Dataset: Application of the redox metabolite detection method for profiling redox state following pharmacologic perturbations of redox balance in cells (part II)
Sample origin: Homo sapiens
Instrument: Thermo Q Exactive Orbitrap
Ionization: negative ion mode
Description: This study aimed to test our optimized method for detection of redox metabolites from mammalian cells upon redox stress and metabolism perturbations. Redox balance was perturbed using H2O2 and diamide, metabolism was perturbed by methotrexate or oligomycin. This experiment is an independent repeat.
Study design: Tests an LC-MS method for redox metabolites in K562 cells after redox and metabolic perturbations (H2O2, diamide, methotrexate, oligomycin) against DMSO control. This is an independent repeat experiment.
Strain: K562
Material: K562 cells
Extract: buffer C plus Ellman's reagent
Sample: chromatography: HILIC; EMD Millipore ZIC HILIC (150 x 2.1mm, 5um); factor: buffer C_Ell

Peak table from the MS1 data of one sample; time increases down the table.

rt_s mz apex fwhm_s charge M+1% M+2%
547 118.999 1.1e5 9 - - -
547 353.993 1.1e5 9 - - -
547 331.099 1.1e5 13 - - -
547 362.078 1.1e5 6 - - -
547 118.015 1.0e5 9 - - -
547 390.049 1.0e5 9 - - -
547 387.079 8.4e4 6 - - -
547 316.017 8.2e4 6 - - -
547 333.047 6.7e4 6 - - -
547 241.218 6.6e4 19 - - -
547 335.096 6.4e4 26 - - -
547 348.061 6.1e4 6 - - -
547 356.151 6.0e4 6 - - -
547 238.128 5.9e4 6 - - -
548 454.031 1.1e5 6 - - -
548 298.024 7.9e4 9 - - -
548 255.009 6.5e4 4 - - -
549 167.044 7.8e5 11 - - -
549 146.059 6.5e5 11 - - -
549 375.038 3.9e5 11 1 8 -
549 382.064 3.5e5 10 1 6 -
549 292.059 2.7e5 9 - - -
549 339.058 2.6e5 6 - - -
549 125.036 2.4e5 9 - - -
549 227.202 2.0e5 6 - - -
549 235.122 1.6e5 12 - - -
549 341.073 1.4e5 6 - - -
549 257.078 1.1e5 6 - - -
549 387.068 9.2e4 4 - - -
549 329.079 8.7e4 4 - - -
549 503.055 8.1e4 6 - - -
549 371.066 7.5e4 11 - - -
549 356.052 7.4e4 4 - - -
549 394.069 6.9e4 6 - - -
549 408.013 6.7e4 6 - - -
550 259.057 1.1e5 9 - - -
551 341.052 6.8e5 11 - - -
551 218.067 6.6e5 11 - - -
551 109.041 4.1e5 9 - - -
551 343.077 3.4e5 6 - - -
